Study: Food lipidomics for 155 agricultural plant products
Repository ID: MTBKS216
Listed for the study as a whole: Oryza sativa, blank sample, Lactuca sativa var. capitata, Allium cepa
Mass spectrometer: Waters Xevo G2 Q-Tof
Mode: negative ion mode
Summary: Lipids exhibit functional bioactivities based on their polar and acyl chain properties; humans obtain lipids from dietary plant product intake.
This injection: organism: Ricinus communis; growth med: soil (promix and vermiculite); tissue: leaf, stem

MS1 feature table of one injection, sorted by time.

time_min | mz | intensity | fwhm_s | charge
2.26 | 257.8217 | 7.9e2 | 2 | -
2.26 | 494.3074 | 3.2e2 | 2 | -
2.26 | 324.7103 | 6.5e2 | 2 | -
2.27 | 635.0902 | 2.3e2 | 4 | -
2.27 | 134.0359 | 2.3e2 | 4 | -
2.28 | 261.8898 | 3.9e2 | 3 | -
2.28 | 483.0806 | 2.2e2 | 1 | -
2.28 | 647.3966 | 2.3e2 | 3 | -
2.28 | 612.3774 | 2.0e2 | 2 | -
2.29 | 160.8418 | 3.9e2 | 4 | -
2.29 | 136.0501 | 3.0e2 | 2 | -
2.29 | 199.8046 | 7.2e2 | 6 | -
2.29 | 932.5448 | 2.4e2 | 3 | -
2.29 | 738.4642 | 2.4e2 | 2 | -
2.31 | 764.4597 | 2.6e2 | 3 | -
2.31 | 107.0248 | 2.5e2 | 3 | -
2.32 | 627.3545 | 2.4e2 | 4 | -
2.32 | 122.0360 | 2.3e2 | 4 | -
2.33 | 158.9770 | 6.9e2 | 4 | -
2.33 | 605.0708 | 3.3e2 | 1 | -
2.33 | 633.0698 | 3.0e2 | 3 | -
2.33 | 707.4448 | 3.0e2 | 2 | -
2.33 | 591.2561 | 2.3e2 | 2 | -
2.34 | 743.4043 | 7.7e2 | 2 | 1
2.34 | 299.2042 | 3.8e2 | 2 | -
2.34 | 322.7178 | 6.3e2 | 2 | -
2.34 | 320.7136 | 6.0e2 | 2 | -
2.35 | 109.0429 | 6.9e2 | 2 | -
2.36 | 318.7273 | 4.1e2 | 1 | -
2.36 | 766.4679 | 5.1e2 | 2 | -
2.36 | 324.7131 | 3.3e2 | 2 | -
2.37 | 134.0351 | 4.0e2 | 3 | -
2.37 | 605.0749 | 2.1e2 | 2 | -
2.38 | 677.4335 | 4.4e2 | 5 | -
2.38 | 677.4211 | 5.4e2 | 2 | 1
2.38 | 223.8421 | 3.0e2 | 4 | -
2.38 | 658.4044 | 2.8e2 | 4 | -
2.38 | 782.4176 | 3.0e2 | 4 | -
2.39 | 255.8194 | 5.1e2 | 3 | -
2.39 | 116.0244 | 2.5e2 | 2 | -
2.39 | 842.5165 | 2.2e2 | 2 | -
2.39 | 624.3941 | 2.5e2 | 2 | -
2.40 | 123.0556 | 2.5e2 | 1 | -
2.40 | 863.5017 | 6.2e2 | 3 | -
2.40 | 869.4900 | 2.7e2 | 1 | -
2.40 | 783.4411 | 2.3e2 | 3 | -
2.40 | 299.8724 | 2.1e2 | 3 | -
2.41 | 732.4454 | 3.6e2 | 3 | 1
2.41 | 255.8236 | 6.6e2 | 6 | -
2.41 | 611.3836 | 2.4e2 | 3 | -
2.41 | 707.4365 | 5.2e2 | 2 | -
2.41 | 662.3954 | 3.7e2 | 2 | -
2.41 | 658.4119 | 3.2e2 | 2 | 1
2.41 | 847.4769 | 2.9e2 | 3 | -
2.41 | 144.8858 | 2.8e2 | 2 | -
2.41 | 800.4855 | 2.6e2 | 1 | -
2.42 | 607.3906 | 4.5e2 | 2 | -
2.42 | 257.8193 | 6.7e2 | 10 | -
2.42 | 631.0678 | 4.9e2 | 2 | -
2.42 | 607.4020 | 4.2e2 | 3 | -
2.42 | 132.8656 | 2.0e2 | 2 | -
2.43 | 162.8392 | 3.7e2 | 3 | -
2.43 | 123.0590 | 2.9e2 | 3 | -
2.44 | 158.9746 | 7.7e2 | 6 | -
2.44 | 635.3890 | 6.3e2 | 2 | -
2.44 | 635.0924 | 4.3e2 | 1 | -
2.44 | 160.8379 | 3.2e2 | 4 | -
2.44 | 174.9556 | 2.7e2 | 2 | -
2.44 | 668.3836 | 2.1e2 | 3 | -
2.44 | 261.8931 | 2.7e2 | 2 | -
2.44 | 144.8812 | 4.2e2 | 2 | -
2.44 | 158.0422 | 2.4e2 | 2 | -
2.44 | 324.7127 | 2.2e2 | 5 | -
2.45 | 299.1980 | 2.3e2 | 2 | -
2.45 | 725.4438 | 6.9e2 | 2 | 1
2.45 | 144.9250 | 2.1e2 | 4 | -
2.46 | 255.8198 | 7.5e2 | 1 | -
2.46 | 638.4228 | 2.3e2 | 3 | -
2.46 | 641.3667 | 5.2e2 | 2 | -
2.46 | 182.8368 | 5.3e2 | 1 | -
2.47 | 199.8053 | 4.9e2 | 6 | -
2.47 | 635.0846 | 3.9e2 | 3 | -
2.47 | 322.7143 | 4.9e2 | 2 | -
2.48 | 623.3872 | 6.0e2 | 2 | -
2.48 | 121.0329 | 4.0e2 | 1 | -
2.48 | 116.0293 | 2.4e2 | 3 | -
2.49 | 610.3746 | 2.8e2 | 1 | -
2.49 | 322.7194 | 3.9e2 | 2 | -
2.49 | 160.8435 | 3.4e2 | 3 | -
2.49 | 148.0512 | 2.8e2 | 3 | -
2.50 | 261.8954 | 3.4e2 | 2 | -
2.51 | 611.3851 | 2.2e2 | 2 | -
2.51 | 740.4665 | 5.2e2 | 3 | -
2.51 | 322.7143 | 3.6e2 | 3 | -
2.51 | 159.9720 | 2.6e2 | 3 | -
2.52 | 199.8087 | 7.1e2 | 2 | -
2.52 | 134.0371 | 4.6e2 | 1 | -
2.52 | 107.0213 | 3.7e2 | 2 | -
2.52 | 634.4085 | 3.4e2 | 2 | -
2.52 | 789.4314 | 2.3e2 | 1 | -
2.53 | 144.8810 | 4.8e2 | 5 | -
2.53 | 297.8722 | 3.2e2 | 3 | -
2.53 | 320.7127 | 3.7e2 | 4 | -
2.53 | 299.2068 | 3.5e2 | 1 | -
2.53 | 647.4166 | 2.3e2 | 1 | -
2.53 | 259.8204 | 2.1e2 | 5 | -
2.55 | 220.8388 | 2.2e2 | 2 | -
2.55 | 868.5084 | 3.0e2 | 3 | -
2.56 | 635.3845 | 7.0e2 | 1 | -
2.56 | 852.5202 | 2.7e2 | 6 | -
2.57 | 255.8273 | 5.4e2 | 2 | -
2.58 | 121.0386 | 5.3e2 | 1 | -
2.58 | 844.5393 | 7.5e2 | 3 | -
2.58 | 199.8043 | 5.9e2 | 2 | -
2.58 | 142.8818 | 5.5e2 | 4 | -
2.58 | 162.8443 | 2.2e2 | 3 | -
2.58 | 662.4140 | 2.1e2 | 2 | -
2.59 | 146.9390 | 2.1e2 | 1 | -
2.59 | 867.5038 | 3.0e2 | 2 | -
2.60 | 849.5139 | 2.3e2 | 3 | -
2.60 | 177.9024 | 1.9e2 | 2 | -
2.60 | 136.0538 | 4.4e2 | 1 | -
2.61 | 842.4902 | 6.5e2 | 3 | 1
2.61 | 322.7166 | 5.7e2 | 2 | -
2.61 | 261.8898 | 5.0e2 | 2 | -
2.61 | 831.4497 | 7.5e2 | 3 | -
2.61 | 341.1066 | 5.7e2 | 3 | -
2.61 | 195.8129 | 5.6e2 | 2 | -
2.61 | 858.4778 | 4.8e2 | 3 | -
2.62 | 199.8030 | 5.2e2 | 3 | -
2.62 | 263.8945 | 4.9e2 | 2 | -
2.62 | 119.0252 | 2.0e2 | 2 | -
2.62 | 160.8408 | 4.4e2 | 2 | -
2.62 | 111.0078 | 2.0e2 | 2 | -
2.63 | 859.4779 | 2.9e2 | 2 | -
2.63 | 843.5196 | 2.5e2 | 2 | -
2.63 | 955.4544 | 2.2e2 | 4 | -
2.63 | 678.4332 | 4.2e2 | 2 | -
2.63 | 871.4951 | 2.1e2 | 2 | -
2.63 | 162.8394 | 3.1e2 | 3 | -
2.64 | 255.8159 | 3.7e2 | 3 | -
2.64 | 144.8826 | 3.5e2 | 2 | -
2.64 | 635.0780 | 2.7e2 | 1 | -
2.64 | 631.0697 | 2.6e2 | 1 | -
2.65 | 101.9328 | 2.6e2 | 4 | -
2.65 | 148.0497 | 3.4e2 | 3 | -
2.66 | 810.5237 | 5.5e2 | 3 | -
2.66 | 160.8459 | 3.5e2 | 2 | -
2.66 | 134.0397 | 2.1e2 | 3 | -
2.66 | 951.5543 | 4.1e2 | 2 | -
2.66 | 255.8220 | 7.4e2 | 5 | -
2.66 | 635.3881 | 4.7e2 | 3 | -
2.67 | 821.4938 | 7.4e2 | 2 | -
2.67 | 261.8874 | 2.0e2 | 3 | -
2.67 | 843.5031 | 4.4e2 | 2 | -
2.68 | 279.2286 | 7.4e2 | 2 | -
2.69 | 300.9970 | 6.8e2 | 2 | -
2.69 | 142.8790 | 3.1e2 | 3 | -
2.69 | 136.0474 | 2.7e2 | 2 | -
2.69 | 746.4529 | 2.5e2 | 2 | -
2.69 | 162.8385 | 2.1e2 | 4 | -
2.69 | 221.8385 | 8.6e2 | 2 | -
2.69 | 1030.5667 | 3.0e2 | 2 | -
2.69 | 727.4670 | 3.0e2 | 2 | -
2.70 | 1003.5518 | 8.8e2 | 2 | -
2.70 | 762.2544 | 3.6e2 | 2 | 1
2.70 | 221.8428 | 8.8e2 | 5 | -
2.70 | 1030.5544 | 7.1e2 | 4 | -
2.70 | 1065.5216 | 4.2e2 | 2 | -
2.70 | 646.4160 | 3.5e2 | 3 | -
2.70 | 1066.5401 | 3.4e2 | 2 | -
2.70 | 121.0382 | 2.4e2 | 2 | -
2.70 | 123.0564 | 2.3e2 | 6 | -
2.71 | 998.5687 | 5.1e2 | 3 | -
2.71 | 760.2303 | 3.6e2 | 1 | -
2.72 | 199.8072 | 4.1e2 | 5 | -
2.72 | 1031.5743 | 3.6e2 | 3 | -
2.72 | 949.5636 | 3.4e2 | 3 | -
2.72 | 299.2002 | 2.8e2 | 2 | -
2.72 | 1127.5681 | 2.7e2 | 3 | -
2.72 | 987.5410 | 5.7e2 | 3 | -
2.72 | 263.8930 | 2.4e2 | 3 | -
2.72 | 1050.5090 | 2.4e2 | 2 | -
2.72 | 996.5557 | 2.0e2 | 3 | -
2.73 | 134.0371 | 2.2e2 | 3 | -
2.73 | 144.8798 | 6.7e2 | 4 | -
2.73 | 844.5156 | 4.3e2 | 2 | -
2.73 | 969.5636 | 5.0e2 | 3 | -
2.73 | 142.8835 | 3.3e2 | 6 | -
2.73 | 299.2661 | 3.3e2 | 3 | -
2.73 | 816.5078 | 2.7e2 | 3 | -
2.73 | 223.8397 | 2.5e2 | 4 | -
2.74 | 201.8020 | 2.6e2 | 1 | -
2.74 | 813.4853 | 5.9e2 | 2 | 1
2.75 | 148.0500 | 2.1e2 | 4 | -
2.75 | 465.3018 | 8.2e2 | 3 | -
2.75 | 120.0549 | 2.0e2 | 3 | -
2.76 | 871.5527 | 2.0e2 | 3 | -
2.76 | 939.5543 | 2.8e2 | 2 | -
2.76 | 320.7194 | 3.7e2 | 2 | -
